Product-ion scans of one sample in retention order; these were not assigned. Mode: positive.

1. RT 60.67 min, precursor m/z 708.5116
Ion m/z      Intensity
-------------------------
184.0734     21
185.0770     5
439.2048     4
495.2663     58
551.3286     100
607.3916     62
663.4536     14

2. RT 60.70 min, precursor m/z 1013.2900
Ion m/z      Intensity
-------------------------
343.0854     42
355.0229     48
358.0927     37
406.1030     34
430.1597     51
446.1795     59
521.1953     35
674.2091     45
723.7228     67
891.8424     35
938.7202     34
951.1624     58
953.5402     80
995.7260     100

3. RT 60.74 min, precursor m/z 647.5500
Ion m/z      Intensity
-------------------------
203.1057     8
204.0862     7
269.1308     10
270.1721     16
271.1610     7
287.2009     41
288.1909     59
289.2021     30
341.2626     23
342.2850     46
343.2866     29
362.2805     14
363.2434     9
629.5908     100

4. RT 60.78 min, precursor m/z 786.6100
Ion m/z      Intensity
-------------------------
184.0317     100
185.0071     5
601.5809     4
602.6490     7
603.5935     4
645.6398     7
725.5732     5
726.5966     57
727.5480     36
767.8237     2
768.6968     9

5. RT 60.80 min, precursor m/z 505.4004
Ion m/z      Intensity
-------------------------
221.2208     9
223.2273     6
255.1274     6
281.1333     20
282.2340     15
283.0461     25
311.2267     10
417.2082     23
442.3593     11
447.5264     27
455.5456     10
460.4245     43
487.4083     100
488.4656     17

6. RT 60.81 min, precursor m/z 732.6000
Ion m/z      Intensity
-------------------------
184.0137     42
339.2656     2
340.2470     3
341.2696     3
364.2538     7
365.2351     10
366.2532     5
368.2869     3
392.2492     11
393.2793     16
394.2791     10
591.5743     100
592.2687     3
714.6127     9

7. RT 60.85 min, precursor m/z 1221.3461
Ion m/z      Intensity
-------------------------
281.1962     7
282.0671     7
354.9548     9
356.9696     8
429.1840     20
584.9406     9
610.3412     13
893.8135     7
1160.2507    7
1161.1946    9
1179.2040    22
1186.2452    12
1187.4167    100
1204.4889    13

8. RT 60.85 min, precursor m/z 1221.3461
Ion m/z      Intensity
-------------------------
295.0238     6
325.0119     9
326.0994     7
355.1578     24
429.2812     29
430.1318     14
445.1519     8
446.2003     7
503.9572     11
784.4106     10
860.0723     10
1091.7432    12
1169.0094    8
1186.2961    100

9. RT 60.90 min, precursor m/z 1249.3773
Ion m/z      Intensity
-------------------------
281.1838     48
325.0267     36
341.0352     24
355.1675     82
356.1224     49
370.2571     16
429.1758     84
430.1032     86
446.3793     21
503.2705     83
504.1740     44
787.6282     16
942.0930     17
1186.4469    100

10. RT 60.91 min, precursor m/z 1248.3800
Ion m/z      Intensity
-------------------------
281.0638     45
281.7365     9
295.2161     9
341.0770     67
355.0615     100
359.2010     10
371.1119     16
415.1282     14
429.0890     98
445.2788     39
503.1374     86
519.1965     14
1184.7979    10
1185.4225    45

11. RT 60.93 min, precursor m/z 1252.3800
Ion m/z      Intensity
-------------------------
283.0921     27
355.0500     89
357.0761     95
429.1657     47
430.0354     40
431.0717     100
445.0511     58
447.2042     89
504.2465     98
505.2566     21
869.8365     29
1173.3217    23
1188.0089    30
1220.3644    65

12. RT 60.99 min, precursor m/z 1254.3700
Ion m/z      Intensity
-------------------------
282.2315     23
342.3950     55
357.2538     19
358.1724     29
371.1571     15
374.2712     16
431.0625     20
431.9689     28
503.0832     13
507.2175     15
579.5353     18
796.7107     14
1191.5234    100
1210.8860    24

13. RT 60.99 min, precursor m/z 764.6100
Ion m/z      Intensity
-------------------------
183.9771     100
184.9597     27
186.0583     11
623.5619     4
639.5931     3

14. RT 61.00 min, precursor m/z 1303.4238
Ion m/z      Intensity
-------------------------
355.2174     2
683.8195     7
687.2583     3
834.7479     2
931.4730     3
996.9164     100
997.8735     43
1013.1322    4
1244.2748    3
1269.3698    3
1285.9824    11
1287.1469    4

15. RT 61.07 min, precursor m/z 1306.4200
Ion m/z      Intensity
-------------------------
571.6596     24
654.2374     12
748.8616     16
941.3988     15
996.8905     22
997.7278     34
998.8348     100
999.7693     24
1014.8927    56
1015.8455    13
1019.6704    14
1248.7502    11
1289.4476    16
1290.0833    14

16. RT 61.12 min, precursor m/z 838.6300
Ion m/z      Intensity
-------------------------
184.0259     58
651.6337     3
652.6194     6
653.6127     100
654.5815     10
655.5808     4
697.7341     2
756.6243     6
777.6481     7
778.6344     69
779.6292     27
780.6899     4
791.6375     7
820.7683     3

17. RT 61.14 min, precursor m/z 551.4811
Ion m/z      Intensity
-------------------------
211.1110     3
239.2398     2
267.1734     100
267.8300     6
495.2761     11

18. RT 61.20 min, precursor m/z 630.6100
Ion m/z      Intensity
-------------------------
262.2386     30
263.2293     31
264.2349     31
265.2480     25
266.2458     7
280.2637     4
281.2485     4
282.2585     4
599.6974     12
600.6639     14
610.7720     3
611.6968     91
612.6123     100
613.3189     6

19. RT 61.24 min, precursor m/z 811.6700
Ion m/z      Intensity
-------------------------
183.9895     100
627.5646     11
628.5679     11
670.6855     2
750.9012     3
751.5908     72
752.5754     86
753.5125     4
793.6927     22

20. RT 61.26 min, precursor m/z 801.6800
Ion m/z      Intensity
-------------------------
184.0396     100
185.0266     16
186.0164     6
659.6979     5
660.6796     63
677.6484     3
741.5889     4
742.6406     5
757.5619     3
758.6752     4
782.8292     6
783.7397     20

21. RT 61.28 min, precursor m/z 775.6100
Ion m/z      Intensity
-------------------------
184.0444     46
185.0159     5
633.6183     8
634.6373     100
635.6531     3
650.6348     5
651.6448     6
731.6805     5
732.5862     7
757.7164     6

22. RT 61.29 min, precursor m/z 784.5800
Ion m/z      Intensity
-------------------------
184.0453     4
601.5853     14
642.7184     3
643.6694     17
724.7479     8
725.5582     100
726.4510     3

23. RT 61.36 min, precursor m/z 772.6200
Ion m/z      Intensity
-------------------------
184.0217     98
630.7734     6
631.6599     100
713.4994     8
729.5061     7
754.7166     11

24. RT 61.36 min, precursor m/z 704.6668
Ion m/z      Intensity
-------------------------
109.1014     2
125.0000     2
184.0736     100
185.0772     11
186.0780     3
313.2747     15
314.2780     12
341.3057     3
393.2968     2
408.3196     3
600.5046     2

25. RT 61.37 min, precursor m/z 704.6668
Ion m/z      Intensity
-------------------------
183.9781     48
313.3270     19
314.3048     15
364.2576     10
365.2172     13
392.2734     94
393.2862     100
407.3801     8
408.3281     8
564.5836     28
600.6469     20
647.6318     7
687.6364     66
688.6204     54

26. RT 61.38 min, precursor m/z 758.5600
Ion m/z      Intensity
-------------------------
184.0000     81
390.2679     7
391.2813     9
392.2644     10
393.3072     9
394.2611     5
420.3558     6
421.3190     8
422.3149     5
503.1109     6
617.5743     100
698.5013     38
699.4938     27
740.6921     12

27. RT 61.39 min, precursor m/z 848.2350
Ion m/z      Intensity
-------------------------
124.9997     2
146.9821     9
164.0085     4
184.0735     100
185.0774     7
237.0794     26
664.6026     25
665.6078     6
706.5806     3
788.5854     8

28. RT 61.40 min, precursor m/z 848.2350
Ion m/z      Intensity
-------------------------
184.0177     30
206.9812     7
237.0434     69
311.0671     10
355.1710     8
371.0723     11
429.1012     6
445.1443     7
706.6799     7
707.6575     82
787.6770     6
788.6409     100
789.6409     49
804.6146     11

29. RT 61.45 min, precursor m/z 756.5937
Ion m/z      Intensity
-------------------------
337.2424     10
364.2714     16
365.3011     13
367.3286     16
390.2732     59
392.2993     42
393.3001     8
418.3241     4
420.3313     53
573.5344     14
615.5992     9
696.7098     4
697.5204     100
738.6179     24

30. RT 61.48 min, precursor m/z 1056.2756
Ion m/z      Intensity
-------------------------
250.9578     14
267.0629     18
281.0213     27
325.0343     14
341.0135     36
355.0925     98
371.0636     100
429.1081     67
445.1594     78
503.2605     12
519.2170     23
996.2581     8
1038.1282    19
1038.9835    11

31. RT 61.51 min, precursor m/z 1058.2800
Ion m/z      Intensity
-------------------------
281.0945     45
341.0568     83
355.0887     100
356.0599     51
357.0641     52
371.0478     57
372.1146     60
373.2755     46
429.1497     44
431.0879     35
445.1716     69
446.1508     52
447.2269     45
1040.1709    38

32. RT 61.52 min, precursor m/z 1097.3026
Ion m/z      Intensity
-------------------------
355.1677     20
364.3600     21
720.5465     25
829.7965     20
836.7830     37
847.9403     20
985.1361     22
1038.1316    30
1039.0375    19
1069.0227    33
1079.5283    30
1080.2828    96
1081.0916    100
1081.9841    20

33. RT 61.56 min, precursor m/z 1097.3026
Ion m/z      Intensity
-------------------------
406.4488     14
728.0349     15
837.8495     16
854.1373     16
915.8408     28
979.0355     17
984.9691     22
1006.4406    17
1039.0089    15
1061.9890    19
1077.5712    16
1079.0315    100
1080.0203    80
1081.0277    23

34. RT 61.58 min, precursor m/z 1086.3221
Ion m/z      Intensity
-------------------------
251.0465     7
281.0696     25
341.0001     13
355.0699     76
371.1078     10
415.1592     8
429.1163     50
445.1971     8
503.1672     36
577.2978     19
1036.4978    20
1037.3712    100
1051.4053    22
1068.0394    8

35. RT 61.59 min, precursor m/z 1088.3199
Ion m/z      Intensity
-------------------------
281.0840     13
341.0181     15
355.1061     38
357.1473     15
429.1718     29
430.2069     12
431.1754     12
445.1434     12
503.1797     26
504.1774     18
505.2152     27
1038.4528    23
1039.3671    100
1053.4182    44

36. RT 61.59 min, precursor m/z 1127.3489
Ion m/z      Intensity
-------------------------
391.0364     9
405.4843     9
429.1334     15
498.4660     100
789.2424     10
826.8375     8
836.7557     9
859.2366     11
919.8046     9
1067.8420    28
1069.6536    10
1100.0017    11
1110.0016    56
1112.4799    15

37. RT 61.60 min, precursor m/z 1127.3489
Ion m/z      Intensity
-------------------------
498.4731     42
522.3087     28
553.5748     16
813.4926     17
829.2429     23
870.6833     33
925.0702     25
926.6471     17
952.4808     20
1030.6616    18
1065.2430    18
1091.1586    19
1109.0951    100
1110.1492    37

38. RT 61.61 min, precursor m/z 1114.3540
Ion m/z      Intensity
-------------------------
281.0970     39
341.0840     20
355.0922     100
356.1400     73
371.1578     18
429.1962     77
430.1676     47
445.3271     17
446.2070     18
503.1470     38
504.2351     51
1038.2719    48
1052.4497    52
1069.9209    16

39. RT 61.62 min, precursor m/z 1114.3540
Ion m/z      Intensity
-------------------------
265.0412     7
267.1036     14
280.9848     36
325.1245     8
341.0088     19
355.0418     100
371.1445     17
429.0847     58
445.1736     18
503.0711     50
577.0798     10
1036.5625    11
1037.3474    31
1051.3972    24

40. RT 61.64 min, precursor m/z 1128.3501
Ion m/z      Intensity
-------------------------
445.2887     32
500.5343     37
560.4976     28
812.5574     27
860.0137     76
861.6204     65
870.1223     59
873.8098     33
956.0676     53
961.9923     36
967.6631     30
1016.4836    39
1111.9161    100
1112.9965    93

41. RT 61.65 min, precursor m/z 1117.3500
Ion m/z      Intensity
-------------------------
281.0648     83
341.1163     66
355.0764     100
356.0634     70
357.1622     97
429.1119     85
430.1305     41
431.2335     40
432.2414     49
505.1649     75
506.3599     36
1040.2577    93
1053.5931    34
1054.3964    47

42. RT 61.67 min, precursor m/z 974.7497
Ion m/z      Intensity
-------------------------
551.5010     4
614.4673     4
632.7560     40
650.8761     12
711.6716     3
812.7037     5
835.8334     5
894.0414     4
912.0087     15
914.9659     5
929.6208     5
938.8518     6
956.8368     100
957.7841     7

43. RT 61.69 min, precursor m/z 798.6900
Ion m/z      Intensity
-------------------------
184.0491     30
613.7496     3
615.6769     4
618.6681     15
636.8143     6
655.6174     3
656.7719     2
657.6777     62
738.7152     3
739.6273     35
740.5760     3
755.6964     5
780.7167     100
781.6578     4

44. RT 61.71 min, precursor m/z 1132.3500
Ion m/z      Intensity
-------------------------
432.2568     26
571.4530     34
605.7023     26
628.6710     72
646.8013     100
954.9548     33
967.1699     20
970.8464     76
992.1344     27
999.7247     24
1069.4025    24
1097.0845    21
1114.1616    65
1115.0997    52

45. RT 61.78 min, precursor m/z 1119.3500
Ion m/z      Intensity
-------------------------
252.2692     10
264.2691     100
265.2729     20
282.2792     13
319.0273     5
325.9141     4
448.2748     4
531.6539     4
632.6401     6
653.0590     4
714.6102     4
756.1572     5
827.2617     4
1047.4268    4

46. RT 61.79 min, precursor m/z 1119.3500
Ion m/z      Intensity
-------------------------
264.1715     35
265.1943     8
357.0787     10
602.7064     8
614.6339     58
615.6050     31
616.6390     9
617.6735     10
632.6528     100
633.6606     36
794.7147     19
956.7307     34
957.6831     21
1101.0070    7

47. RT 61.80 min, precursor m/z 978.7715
Ion m/z      Intensity
-------------------------
376.1822     25
489.5254     24
517.5853     26
814.8105     25
855.8645     26
889.7170     28
897.6743     39
915.8721     48
916.7903     24
918.7465     28
920.5889     29
934.0011     30
942.9667     36
960.8684     100

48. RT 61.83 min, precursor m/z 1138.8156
Ion m/z      Intensity
-------------------------
634.6165     18
635.2284     4
652.6982     100
653.6339     5
813.3656     4
814.6807     26
839.8234     2
976.2776     16
976.9242     31
1075.9199    3
1079.6940    4
1120.0389    3
1121.0308    17
1122.2463    2

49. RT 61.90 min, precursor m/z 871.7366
Ion m/z      Intensity
-------------------------
183.9961     8
633.4583     12
686.6642     35
688.6353     65
731.6470     54
749.5825     7
811.6995     26
812.6086     100
813.7019     29
828.7264     12
829.6420     72
835.8264     8
853.7527     54
854.7753     12

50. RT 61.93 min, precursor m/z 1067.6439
Ion m/z      Intensity
-------------------------
787.3320     18
843.3959     89
899.4583     100
955.5209     93
1011.5830    16

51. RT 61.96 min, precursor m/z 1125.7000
Ion m/z      Intensity
-------------------------
499.4149     7
549.4011     7
638.7634     10
907.9420     8
963.8831     6
1007.9730    10
1036.0380    9
1064.0566    7
1065.3312    7
1066.1495    7
1067.7302    100
1093.5134    8
1107.1090    15
1108.0360    46

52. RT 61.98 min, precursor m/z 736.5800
Ion m/z      Intensity
-------------------------
125.0000     7
184.0735     100
185.0772     25
186.0779     11

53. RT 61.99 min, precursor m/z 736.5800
Ion m/z      Intensity
-------------------------
184.0279     100
185.0241     29
186.0048     12
612.6112     13

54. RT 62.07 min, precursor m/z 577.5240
Ion m/z      Intensity
-------------------------
121.1223     5
123.0734     6
135.0537     9
137.0519     6
165.2078     6
221.2588     6
239.2128     45
247.2319     21
265.2435     100
321.2859     21
503.5413     15
521.4905     5
559.5034     29
560.5262     10

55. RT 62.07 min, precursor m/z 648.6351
Ion m/z      Intensity
-------------------------
95.0858      3
109.1014     2
264.2691     9
266.2848     15
282.2798     7
284.2953     30
300.2903     2
302.3059     7
347.3313     3
612.6088     7
630.6191     100
648.6299     18

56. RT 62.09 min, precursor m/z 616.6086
Ion m/z      Intensity
-------------------------
238.2531     11
250.2532     100
252.2688     10
262.2534     11
264.2691     80
268.2638     18
280.2638     2
282.2797     16
598.5930     5

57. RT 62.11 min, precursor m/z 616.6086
Ion m/z      Intensity
-------------------------
250.2549     36
262.2213     5
264.2747     30
268.3184     3
282.3231     2
586.6794     15
598.6726     100
599.5684     6

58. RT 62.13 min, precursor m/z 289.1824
Ion m/z      Intensity
-------------------------
135.1375     9
149.0754     13
163.1786     8
174.9472     10
177.1053     8
191.1404     12
225.1693     13
228.2703     8
229.1560     28
232.0861     8
245.1342     15
247.1814     8
271.2052     100
272.1799     45

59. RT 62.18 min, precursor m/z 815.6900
Ion m/z      Intensity
-------------------------
184.0657     100
185.0351     23
186.0281     5
796.7561     10
797.7520     21

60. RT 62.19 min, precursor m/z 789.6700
Ion m/z      Intensity
-------------------------
183.9771     100
185.0058     18
186.0255     4
770.7795     4
771.7217     12

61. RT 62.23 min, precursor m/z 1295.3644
Ion m/z      Intensity
-------------------------
268.8610     3
341.0807     8
355.1438     16
369.1625     6
429.1204     4
430.1049     11
503.3361     4
505.1744     14
858.2115     5
1041.4548    5
1244.8339    14
1259.4366    5
1261.0759    100
1278.1643    5

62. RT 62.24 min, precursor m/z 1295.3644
Ion m/z      Intensity
-------------------------
325.9633     17
355.0677     60
356.1586     48
371.2566     13
372.2562     14
502.8688     16
688.3834     19
750.6235     18
986.8568     12
1191.2070    22
1244.2570    14
1259.2371    42
1260.3285    100
1276.9939    16

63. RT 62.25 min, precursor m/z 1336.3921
Ion m/z      Intensity
-------------------------
601.6729     42
747.0366     19
835.8765     39
843.0691     40
867.9232     46
935.5308     40
971.0841     86
980.3798     59
1050.9573    52
1107.0562    64
1108.0961    16
1318.2162    100

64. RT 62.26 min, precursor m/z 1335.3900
Ion m/z      Intensity
-------------------------
251.3165     24
694.3456     47
724.5596     38
784.7670     15
808.8593     11
945.8655     24
970.9646     38
986.8181     100
1050.9780    29
1132.6727    38
1216.8785    28
1278.3340    18
1280.5756    32
1317.9709    24

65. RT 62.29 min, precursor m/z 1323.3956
Ion m/z      Intensity
-------------------------
281.1125     43
341.0089     54
355.0489     97
356.1160     51
371.2250     32
429.1009     80
430.2068     85
445.1453     26
446.1505     35
503.1809     32
504.1133     63
1015.5271    36
1108.8442    31
1260.3223    100

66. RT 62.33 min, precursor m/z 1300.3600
Ion m/z      Intensity
-------------------------
447.2149     1
507.1737     1
1079.2892    1
1248.2987    1
1265.3862    3
1300.3418    100

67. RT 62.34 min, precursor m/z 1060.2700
Ion m/z      Intensity
-------------------------
281.0352     45
342.9659     58
355.1060     47
356.1423     55
357.1339     72
371.2139     58
372.2017     51
373.0565     55
431.1557     63
433.2517     100
446.2119     40
447.1132     55
461.3168     38
576.7179     55

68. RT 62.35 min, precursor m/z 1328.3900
Ion m/z      Intensity
-------------------------
340.9428     20
343.0137     39
347.0032     21
355.2143     38
357.1702     54
358.1637     37
430.1010     100
431.1844     28
503.2521     22
507.2727     24
1085.0524    25
1264.3606    33
1265.3451    79
1310.0859    23

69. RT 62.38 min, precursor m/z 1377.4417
Ion m/z      Intensity
-------------------------
583.9399     51
691.2737     38
996.8218     39
1248.2168    100
1318.4150    50
1319.0593    52
1335.1130    49

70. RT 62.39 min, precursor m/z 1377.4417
Ion m/z      Intensity
-------------------------
996.8149     61
1149.7775    41
1173.0148    18
1175.1425    40
1181.3280    29
1275.2831    19
1359.5585    100

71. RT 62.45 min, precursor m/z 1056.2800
Ion m/z      Intensity
-------------------------
250.9993     11
266.9445     29
281.0666     30
324.9367     9
340.9825     50
355.0287     100
371.0695     95
415.1058     7
429.0502     50
429.9236     5
445.1012     68
503.1840     6
519.2254     19
1038.0442    6

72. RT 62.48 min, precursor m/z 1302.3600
Ion m/z      Intensity
-------------------------
994.6812     1
1302.3586    100

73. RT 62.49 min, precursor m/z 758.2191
Ion m/z      Intensity
-------------------------
149.0452     65
184.0735     100
221.0847     42
225.0433     32
239.0953     22
281.0518     71
285.0102     16
299.0624     99
341.0186     46
344.9770     21
355.0706     43
359.0294     73
415.0375     54
429.0896     17

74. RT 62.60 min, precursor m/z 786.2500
Ion m/z      Intensity
-------------------------
184.0206     100
281.0520     5
429.2083     6
503.1222     12
601.6903     9
602.5631     9
603.7018     5
644.6624     16
645.6741     8
725.5396     7
726.5667     72
727.5446     22
767.7673     11
768.6774     5

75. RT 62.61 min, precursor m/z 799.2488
Ion m/z      Intensity
-------------------------
184.0440     100
184.9312     11
638.8116     4
658.6803     4
659.6768     94
740.7031     14
741.7124     6
756.8152     3
757.6106     8
781.7731     20
782.7645     11

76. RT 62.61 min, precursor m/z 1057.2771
Ion m/z      Intensity
-------------------------
266.9384     36
280.9773     42
340.9688     46
355.0347     100
356.0897     55
357.0208     56
371.1147     82
372.1921     32
373.1082     31
429.1110     50
431.1203     33
445.1275     48
446.0560     50
447.1755     43

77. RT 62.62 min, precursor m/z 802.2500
Ion m/z      Intensity
-------------------------
183.9792     100
185.0196     6
355.1010     5
617.6858     3
639.6324     4
660.6282     43
661.7268     22
678.6908     10
742.5544     4
743.6906     5
758.8345     6
759.6559     34
783.7688     7
784.8005     6

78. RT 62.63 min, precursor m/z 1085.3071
Ion m/z      Intensity
-------------------------
282.1158     22
341.0470     21
355.1222     54
357.0802     21
371.1281     48
429.0974     68
445.1613     64
446.0461     24
503.2171     58
604.6370     33
742.7710     26
1064.3024    25
1068.0856    100
1069.0870    57

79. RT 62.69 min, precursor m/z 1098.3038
Ion m/z      Intensity
-------------------------
493.3109     72
652.0553     34
814.7460     37
817.7578     42
836.9297     41
843.5573     41
923.8287     38
937.7474     37
1017.8109    59
1040.0175    67
1055.9150    53
1064.0662    43
1081.0912    100
1082.0946    83

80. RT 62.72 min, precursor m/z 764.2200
Ion m/z      Intensity
-------------------------
184.0735     100
185.0772     13

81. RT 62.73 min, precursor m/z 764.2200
Ion m/z      Intensity
-------------------------
183.9827     100
184.9814     18
282.0112     8
282.9839     25
283.9969     13
284.9885     12
431.0703     8
432.0684     8
433.0651     16
505.1300     9
506.1194     12
507.0837     26
508.0789     12
509.0780     14

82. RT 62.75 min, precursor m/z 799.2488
Ion m/z      Intensity
-------------------------
184.0347     100
265.3334     6
615.7875     10
618.0092     5
618.8766     7
634.7329     5
656.7026     7
657.6270     14
658.6078     17
739.6405     26
740.6587     13
755.1519     5
780.9102     5
781.7100     11

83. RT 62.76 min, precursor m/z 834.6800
Ion m/z      Intensity
-------------------------
446.3708     11
649.5880     8
652.6737     7
774.6284     14
775.6414     16
776.6882     100

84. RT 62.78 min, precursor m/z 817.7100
Ion m/z      Intensity
-------------------------
184.0465     100
185.0087     27
186.0237     12
758.6589     3
774.7057     2
798.8234     8
799.7831     13

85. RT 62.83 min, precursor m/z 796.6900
Ion m/z      Intensity
-------------------------
264.2896     47
265.2600     37
266.2617     6
369.4213     2
603.7378     4
614.7457     20
615.7285     100
616.6671     50
617.6775     17
618.6733     7
632.7169     6
633.6997     30
634.6644     14
737.6077     6

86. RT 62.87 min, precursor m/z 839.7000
Ion m/z      Intensity
-------------------------
184.0420     31
654.6450     22
655.6918     4
698.7201     6
778.8496     11
779.7355     100
780.7048     40
792.6038     4
821.7245     9

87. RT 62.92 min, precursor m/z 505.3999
Ion m/z      Intensity
-------------------------
281.0851     21
283.0146     29
347.1225     11
417.0780     25
445.5412     17
446.8526     14
447.4794     22
459.3536     16
460.3763     43
486.5818     13
487.4430     100
488.4201     19
489.3715     13
497.1141     16

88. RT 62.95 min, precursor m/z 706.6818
Ion m/z      Intensity
-------------------------
95.0859      4
109.1013     2
135.1170     3
184.0733     100
263.2367     4
265.2522     4
407.3154     27
409.3316     21
601.5187     16

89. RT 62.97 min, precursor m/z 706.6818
Ion m/z      Intensity
-------------------------
184.0264     19
263.2491     2
407.3252     65
409.3608     56
565.5822     3
580.4003     7
601.5507     100
602.1974     5
648.7037     2
671.6018     8
688.5477     3
689.5889     73

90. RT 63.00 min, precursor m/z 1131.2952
Ion m/z      Intensity
-------------------------
283.1434     27
341.1855     31
355.1629     99
356.1693     41
357.1449     49
371.1047     100
372.1114     26
373.2237     35
429.1549     63
430.1942     29
431.1069     42
445.2076     68
447.1654     58
1114.0414    31

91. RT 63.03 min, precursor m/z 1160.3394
Ion m/z      Intensity
-------------------------
281.1190     19
342.2545     7
355.0250     65
356.0705     35
372.1823     9
429.0308     58
430.0358     42
503.1645     18
504.1099     15
520.2280     8
998.8713     7
1111.7920    64
1112.4155    100
1126.3239    44

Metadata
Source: Mus musculus
Instrument: LTQ Orbitrap Velos
Time: 4 days
Material: lung
Method: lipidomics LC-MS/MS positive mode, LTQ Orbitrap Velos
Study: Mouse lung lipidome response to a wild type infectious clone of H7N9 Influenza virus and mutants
